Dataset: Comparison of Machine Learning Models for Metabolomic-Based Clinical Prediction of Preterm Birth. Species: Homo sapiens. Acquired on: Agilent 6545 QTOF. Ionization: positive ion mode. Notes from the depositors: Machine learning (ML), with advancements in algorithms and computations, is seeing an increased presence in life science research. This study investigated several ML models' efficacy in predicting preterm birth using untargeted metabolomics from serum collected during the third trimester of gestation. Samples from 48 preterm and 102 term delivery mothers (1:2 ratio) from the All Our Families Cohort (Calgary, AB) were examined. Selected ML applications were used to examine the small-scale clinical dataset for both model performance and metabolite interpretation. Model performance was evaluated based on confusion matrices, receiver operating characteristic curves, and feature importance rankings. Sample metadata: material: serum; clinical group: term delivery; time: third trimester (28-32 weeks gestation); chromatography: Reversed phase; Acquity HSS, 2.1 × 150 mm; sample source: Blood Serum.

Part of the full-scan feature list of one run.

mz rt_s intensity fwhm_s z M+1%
556.851 586 1.7e3 12 - -
417.764 587 1.6e3 15 2 38
236.221 587 1.1e3 4 - -
219.195 587 2.6e3 4 1 14
314.340 587 6.3e2 8 - -
553.871 587 9.1e2 14 2 73
533.364 588 4.7e3 9 1 31
417.263 588 4.1e3 13 1 14
556.349 588 3.2e3 12 - -
414.785 588 8.9e2 14 - -
325.176 588 5.9e2 5 - -
411.270 588 3.7e3 3 1 18
511.249 588 1.2e3 6 - -
495.255 588 7.7e2 3 - -
557.352 589 6.7e2 11 - -
363.176 589 1.3e3 4 - -
149.023 589 9.1e2 4 - -
454.291 589 1.6e3 4 1 24
441.742 590 6.1e2 3 - -
437.192 590 2.5e3 4 1 22
347.181 590 2.2e3 5 1 19
347.161 590 1.1e3 5 - -
307.187 590 8.5e2 3 - -
179.588 590 5.9e2 4 - -
202.591 590 1.9e3 4 - -
534.838 591 2.4e3 11 2 36
315.230 591 7.6e2 4 - -
391.163 591 2.3e3 4 1 25
372.346 591 7.2e2 6 - -
223.103 591 6.8e2 4 - -
767.511 591 3.2e3 11 1 33
379.208 591 1.9e3 4 1 24
311.197 591 1.5e3 4 - -
295.165 591 6.7e2 3 - -
534.336 592 4.7e3 12 - -
395.250 592 3.9e3 10 2 35
232.167 592 6.3e2 6 - -
263.197 592 8.8e2 7 - -
673.422 592 7.5e2 12 - -
531.858 592 1.2e3 14 - -
339.180 593 6.0e2 4 - -
508.337 593 7.4e2 6 - -
532.359 593 6.6e2 14 - -
271.187 594 1.8e3 4 - -
339.213 594 3.7e3 3 1 17
434.224 594 1.6e3 4 1 28
381.223 594 1.2e3 7 - -
297.146 594 7.0e2 6 - -
510.347 595 8.7e2 12 - -
251.124 595 6.3e2 5 - -
373.236 595 1.1e3 11 - -
365.191 596 7.5e2 7 - -
512.825 597 2.6e3 12 2 38
509.845 597 1.4e3 13 1 26
315.194 597 1.2e3 4 - -
317.208 597 8.5e2 6 - -
280.190 597 1.3e3 3 - -
421.745 597 1.0e3 3 2 49
501.332 597 7.1e2 12 - -
489.338 598 3.3e3 7 - -
310.156 598 2.8e3 3 1 21
299.161 598 2.0e3 4 1 20
249.183 598 1.9e3 6 1 19
546.354 598 1.5e3 4 1 28
393.157 598 1.5e3 4 - -
651.409 598 1.2e3 13 2 72
142.976 598 1.1e3 20 - -
294.205 598 6.4e2 3 - -
331.187 598 3.4e3 7 - -
185.588 598 3.2e3 4 2 23
194.593 598 1.7e3 4 - -
215.106 598 1.6e3 4 2 36
237.111 598 7.6e2 3 - -
451.265 598 6.6e2 4 - -
626.918 598 6.1e2 13 - -
370.257 599 3.6e3 4 1 20
161.096 599 2.0e3 4 - -
206.101 599 1.7e3 4 - -
101.950 599 1.3e3 20 - -
332.221 599 1.2e3 4 1 24
449.148 599 9.9e2 4 - -
328.179 599 9.6e2 3 - -
269.137 599 8.5e2 3 - -
203.107 599 6.4e2 3 - -
69.994 599 3.0e3 134 - -
209.117 599 9.9e2 4 - -
629.396 599 1.7e3 12 - -
332.190 600 6.4e2 8 - -
423.198 600 5.9e2 9 - -
269.208 600 1.5e3 12 - -
157.083 600 9.0e2 19 - -
351.213 600 8.5e2 9 - -
487.832 601 1.7e3 11 2 51
629.898 601 1.3e3 10 2 38
479.319 601 7.8e2 13 - -
277.215 601 6.8e2 3 - -
476.273 602 3.7e3 4 1 19
539.317 602 3.5e3 5 - -
246.623 602 2.2e3 4 - -
495.292 602 7.2e2 4 - -
257.150 602 7.1e2 5 - -
498.254 602 5.9e2 4 - -
235.167 603 6.9e2 4 - -
608.386 603 6.2e2 15 - -
505.310 603 6.2e2 6 - -
490.812 603 3.1e3 11 - -
313.233 603 9.0e2 12 - -
327.192 603 1.9e3 5 - -
607.383 604 2.5e3 12 2 60
443.182 604 1.0e3 7 - -
429.141 604 7.0e2 4 - -
279.194 604 1.4e3 3 - -
466.321 604 7.8e2 12 - -
305.208 604 6.1e2 14 - -
202.591 604 7.0e2 4 - -
329.207 605 2.4e3 4 1 23
469.300 605 8.9e2 12 - -
343.223 605 1.5e3 2 - -
457.306 606 8.3e2 10 - -
465.819 606 1.4e3 14 1 20
603.297 606 2.7e3 5 - -
913.604 606 1.0e3 10 1 48
586.307 607 3.3e3 5 - -
297.146 607 3.1e3 6 2 37
580.290 607 1.5e3 7 - -
295.643 607 1.0e3 6 - -
597.280 607 1.0e3 8 - -
276.633 607 9.7e2 7 - -
296.145 607 9.0e2 6 - -
604.905 607 8.7e2 13 - -
524.799 607 8.5e2 4 2 89
526.302 607 8.0e2 4 2 45
991.670 607 3.9e3 3 1 40
765.986 607 2.3e3 3 2 83
298.144 607 1.1e3 6 2 41
962.592 607 1.0e3 3 1 53
762.978 607 9.0e2 3 2 82
313.669 607 7.1e2 7 - -
808.976 607 6.4e2 3 - -
534.292 607 7.9e2 5 1 45
523.296 607 6.2e2 4 - -
522.795 607 5.9e2 4 - -
524.298 608 1.5e3 4 1 51
214.216 608 1.1e3 4 - -
595.255 608 8.3e2 5 - -
618.245 608 7.9e2 5 - -
104.106 608 4.4e3 6 1 9
540.318 608 1.2e3 5 2 46
445.312 608 9.0e2 8 - -
808.475 608 6.3e2 4 - -
604.301 608 6.6e2 6 - -
480.308 608 6.1e2 4 - -
587.310 609 7.5e2 5 - -
298.176 609 4.6e3 4 1 14
309.181 609 4.3e3 5 1 19
292.654 609 1.8e3 6 - -
586.373 609 8.2e2 12 - -
98.984 609 2.2e3 7 - -
312.229 609 1.3e3 4 - -
582.892 609 1.1e3 14 - -
585.370 610 3.1e3 14 2 58
140.068 610 2.3e3 8 - -
583.394 611 5.9e2 14 - -
435.293 611 7.2e2 8 - -
605.327 611 7.1e2 3 - -
702.443 611 5.9e2 14 - -
444.308 612 6.8e2 12 - -
630.476 612 6.2e2 9 - -
552.365 612 6.1e2 14 - -
635.432 613 4.4e3 9 - -
446.785 613 2.4e3 12 2 34
349.161 613 9.8e2 4 - -
365.192 613 1.3e3 5 - -
869.578 613 1.2e3 12 - -
313.213 613 6.3e2 6 - -
636.436 614 1.3e3 10 - -
443.806 614 1.3e3 12 - -
140.951 614 7.2e2 80 - -
561.381 614 8.1e2 11 - -
319.223 615 1.9e3 5 1 20
280.654 615 1.7e3 5 2 33
560.879 615 1.5e3 11 - -
563.357 615 4.2e3 13 2 57
544.336 615 2.1e3 5 - -
319.187 617 7.7e2 4 - -
461.283 617 6.9e2 13 - -
243.135 617 8.1e2 6 - -
322.200 617 6.7e2 4 - -
413.279 617 6.2e2 12 - -
680.431 618 9.5e2 11 2 59
204.138 618 2.0e3 3 1 13
203.599 618 1.3e3 3 2 28
293.207 618 1.2e3 7 - -
345.166 618 7.2e2 5 - -
372.273 618 2.7e3 3 1 19
825.552 618 1.8e3 11 1 40
281.209 618 7.4e2 4 - -
91.007 619 1.0e3 132 - -
538.866 619 1.5e3 13 - -
421.793 619 1.1e3 11 2 44
